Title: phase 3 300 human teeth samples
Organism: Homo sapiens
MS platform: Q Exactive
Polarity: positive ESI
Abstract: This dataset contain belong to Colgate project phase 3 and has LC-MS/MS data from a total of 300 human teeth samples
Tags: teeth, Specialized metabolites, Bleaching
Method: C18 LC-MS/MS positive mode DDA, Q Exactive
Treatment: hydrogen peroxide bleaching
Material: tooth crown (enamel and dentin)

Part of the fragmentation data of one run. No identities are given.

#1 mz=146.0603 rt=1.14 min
mz	rel. int.
146.060	100.0
118.066	0.5

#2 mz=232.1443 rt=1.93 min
mz	rel. int.
232.145	100.0
215.118	15.8
215.082	8.5
214.137	4.9
208.955	7.0
169.086	5.3
168.102	8.3
136.076	4.8
125.071	7.4
115.076	5.1
109.076	4.7
109.065	4.6
101.060	5.2
94.065	4.7
94.059	4.7
85.992	4.0
70.066	8.0
50.909	4.3

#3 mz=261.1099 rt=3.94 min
mz	rel. int.
261.110	100.0
203.118	5.8
197.154	7.0
193.846	5.6
179.143	7.6
169.086	14.5
167.071	5.4
161.133	5.2
130.087	5.6
123.081	10.1
121.102	4.7
120.081	5.3
113.060	7.1
109.065	7.2
105.070	10.5
101.060	11.0
97.065	9.0
84.081	12.5

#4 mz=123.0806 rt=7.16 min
mz	rel. int.
123.081	100.0
67.055	2.2
